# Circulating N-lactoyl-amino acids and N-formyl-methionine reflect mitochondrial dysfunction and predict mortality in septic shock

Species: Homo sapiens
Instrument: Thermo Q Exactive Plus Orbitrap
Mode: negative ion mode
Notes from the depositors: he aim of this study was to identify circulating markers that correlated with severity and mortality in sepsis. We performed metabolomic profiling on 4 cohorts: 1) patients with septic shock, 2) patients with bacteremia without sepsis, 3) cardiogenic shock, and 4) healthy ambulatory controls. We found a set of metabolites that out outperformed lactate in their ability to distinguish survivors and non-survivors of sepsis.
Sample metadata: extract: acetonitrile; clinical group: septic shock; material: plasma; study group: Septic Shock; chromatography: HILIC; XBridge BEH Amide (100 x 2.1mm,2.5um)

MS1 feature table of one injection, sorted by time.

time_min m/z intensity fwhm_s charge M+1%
3.69 140.976 5.1e5 25 - -
3.69 119.045 4.0e5 12 - -
3.69 87.973 3.9e5 26 - -
3.69 145.051 3.9e5 10 - -
3.69 105.019 3.9e5 8 - -
3.69 159.066 3.2e5 8 - -
3.69 89.970 3.1e5 27 - -
3.69 187.098 2.9e5 10 - -
3.69 173.082 2.9e5 11 - -
3.69 174.077 2.4e5 6 - -
3.69 201.113 2.2e5 6 - -
3.69 108.030 2.2e5 8 - -
3.69 112.015 2.1e5 12 - -
3.69 127.015 2.1e5 18 - -
3.69 296.617 1.9e5 5 - -
3.69 167.066 1.8e5 11 - -
3.69 144.970 1.7e5 28 - -
3.69 335.152 1.6e5 6 2 47
3.69 125.946 1.5e5 18 - -
3.69 127.051 1.4e5 7 - -
3.69 123.949 1.4e5 27 - -
3.69 114.056 1.3e5 12 - -
3.69 125.036 1.2e5 12 - -
3.69 341.051 1.0e5 7 - -
3.69 343.213 9.5e4 6 - -
3.69 838.006 8.4e4 17 - -
3.69 134.013 8.2e4 11 - -
3.69 350.058 7.9e4 10 - -
3.69 171.066 7.2e4 16 - -
3.69 156.030 6.8e4 18 - -
3.69 291.210 6.8e4 11 - -
3.69 133.061 6.1e4 10 - -
3.71 117.019 9.7e5 10 1 5
3.71 142.051 9.3e5 12 1 9
3.71 222.077 8.7e5 5 - -
3.71 90.019 8.1e5 16 - -
3.71 88.004 7.7e5 10 - -
3.71 167.046 7.5e5 7 - -
3.71 241.120 7.2e5 11 1 14
3.71 158.082 6.4e5 6 - -
3.71 112.999 6.3e5 10 1 8
3.71 129.056 5.7e5 21 - -
3.71 261.008 5.6e5 5 - -
3.71 144.067 5.4e5 7 - -
3.71 337.168 5.0e5 6 2 36
3.71 289.141 4.6e5 5 - -
3.71 180.012 4.3e5 5 - -
3.71 74.025 3.6e5 10 - -
3.71 112.986 3.5e5 13 - -
3.71 313.067 3.3e5 6 - -
3.71 79.957 3.3e5 5 - -
3.71 217.035 3.0e5 5 - -
3.71 130.051 2.7e5 14 - -
3.71 152.002 2.7e5 5 - -
3.71 341.088 2.4e5 4 - -
3.71 297.062 2.4e5 8 - -
3.71 309.055 2.4e5 5 - -
3.71 126.031 2.3e5 11 - -
3.71 460.271 2.2e5 6 - -
3.71 347.047 2.1e5 10 - -
3.71 191.093 1.9e5 4 - -
3.71 123.056 1.5e5 5 - -
3.71 157.062 1.1e5 10 - -
3.71 128.010 1.1e5 11 - -
3.71 393.060 1.1e5 13 - -
3.71 137.024 1.1e5 17 - -
3.71 341.197 1.0e5 14 - -
3.71 138.002 1.0e5 6 - -
3.71 123.048 9.9e4 11 - -
3.71 349.044 9.4e4 8 - -
3.71 172.062 8.9e4 8 - -
3.71 220.062 8.8e4 10 - -
3.71 157.051 8.3e4 18 - -
3.71 121.033 7.1e4 7 - -
3.71 253.218 6.6e4 17 - -
3.73 105.053 7.8e5 5 - -
3.73 144.030 7.4e5 5 - -
3.73 93.997 7.3e5 5 - -
3.73 231.992 6.2e5 4 - -
3.73 115.040 5.9e5 13 - -
3.73 180.034 5.7e5 4 - -
3.73 145.014 5.2e5 5 - -
3.73 129.036 5.1e5 5 - -
3.73 445.078 4.3e5 6 - -
3.73 283.264 4.2e5 18 1 23
3.73 259.130 4.0e5 8 - -
3.73 234.081 3.9e5 5 - -
3.73 207.014 3.9e5 11 - -
3.73 94.981 3.6e5 5 - -
3.73 195.033 3.5e5 6 - -
3.73 103.037 3.4e5 5 - -
3.73 224.057 3.4e5 5 - -
3.73 251.021 3.3e5 5 - -
3.73 183.139 3.3e5 5 - -
3.73 279.233 3.3e5 16 1 20
3.73 281.249 3.1e5 16 1 20
3.73 103.043 2.7e5 4 - -
3.73 249.061 2.5e5 8 - -
3.73 132.055 2.5e5 5 - -
3.73 210.033 2.1e5 5 - -
3.73 275.095 2.0e5 5 - -
3.73 137.987 1.9e5 7 - -
3.73 85.030 1.8e5 18 - -
3.73 112.040 1.8e5 18 - -
3.73 284.991 1.7e5 8 - -
3.73 253.145 1.7e5 8 - -
3.73 177.023 1.5e5 6 - -
3.73 269.212 1.5e5 20 - -
3.73 254.039 1.5e5 5 - -
3.73 91.051 1.3e5 17 - -
3.73 143.071 1.3e5 32 - -
3.73 111.009 1.3e5 7 - -
3.73 250.024 1.2e5 6 - -
3.73 185.082 1.1e5 6 - -
3.73 171.103 1.1e5 33 - -
3.73 412.155 1.0e5 8 - -
3.73 247.099 9.0e4 5 - -
3.73 122.025 7.9e4 36 - -
3.73 116.072 7.2e4 17 - -
3.73 140.035 7.0e4 7 - -
3.73 141.031 6.9e4 22 - -
3.73 187.061 6.5e4 13 - -
3.73 99.045 6.4e4 10 - -
3.73 155.046 6.3e4 18 - -
3.73 98.036 5.6e4 6 - -
3.73 172.098 4.8e4 15 - -
3.75 222.044 6.0e5 5 - -
3.75 111.045 3.9e5 6 - -
3.75 139.007 3.2e5 4 - -
3.75 229.119 3.0e5 11 - -
3.75 253.083 2.5e5 5 - -
3.75 134.865 2.4e5 47 - -
3.75 173.997 1.8e5 6 - -
3.75 328.998 1.3e5 11 - -
3.75 267.035 1.3e5 6 - -
3.75 118.041 9.3e4 26 - -
3.75 123.020 9.0e4 13 - -
3.75 286.115 8.3e4 5 - -
3.75 303.012 7.4e4 12 - -
3.75 227.202 7.3e4 14 - -
3.75 297.243 5.6e4 17 - -
3.77 525.034 7.7e5 5 1 29
3.77 230.023 6.5e5 6 1 12
3.77 349.002 6.1e5 5 - -
3.77 113.024 5.5e5 11 - -
3.77 330.919 5.3e5 6 - -
3.77 175.025 4.7e5 12 - -
3.77 305.055 3.3e5 7 - -
3.77 150.056 3.2e5 6 - -
3.77 312.908 2.8e5 7 - -
3.77 239.040 2.5e5 6 - -
3.77 332.916 2.3e5 5 - -
3.77 128.047 2.0e5 7 - -
3.77 277.086 1.9e5 5 - -
3.77 314.906 1.4e5 7 - -
3.77 263.011 1.3e5 5 - -
3.77 329.923 1.3e5 10 - -
3.77 316.660 1.2e5 7 - -
3.77 359.135 1.2e5 11 - -
3.77 88.041 1.1e5 18 - -
3.77 406.975 1.1e5 5 - -
3.77 307.053 1.0e5 5 - -
3.77 243.160 9.4e4 7 - -
3.77 278.938 8.0e4 26 - -
3.77 329.091 5.3e4 8 - -
3.79 216.981 7.4e5 5 - -
3.79 208.935 6.5e5 8 - -
3.79 233.084 4.3e5 7 - -
3.79 267.045 2.5e5 8 - -
3.79 236.103 2.1e5 8 - -
3.79 149.097 1.9e5 5 - -
3.79 325.166 1.8e5 7 - -
3.79 597.365 1.6e5 7 1 41
3.79 204.088 1.4e5 7 - -
3.79 206.017 1.1e5 8 - -
3.79 125.900 1.1e5 11 - -
3.79 130.087 1.0e5 11 - -
3.79 208.062 1.0e5 7 - -
3.79 227.021 9.6e4 6 - -
3.79 110.025 9.3e4 28 - -
3.79 259.013 8.4e4 5 - -
3.79 143.131 8.2e4 5 - -
3.79 590.301 7.7e4 5 - -
3.81 224.028 6.7e5 8 - -
3.81 210.932 2.7e5 8 - -
3.81 136.040 2.7e5 8 - -
3.81 158.939 2.0e5 6 - -
3.81 163.007 1.6e5 8 - -
3.81 618.329 1.5e5 5 - -
3.81 226.023 1.5e5 7 - -
3.81 348.050 1.4e5 7 - -
3.81 234.931 1.2e5 39 - -
3.81 303.002 1.2e5 10 - -
3.81 537.271 1.0e5 6 - -
3.81 114.936 8.6e4 8 - -
3.81 232.088 7.7e4 7 - -
3.81 177.041 6.5e4 10 - -
3.81 105.038 5.4e4 22 - -
3.83 135.895 6.6e5 9 - -
3.83 429.083 6.3e5 6 1 20
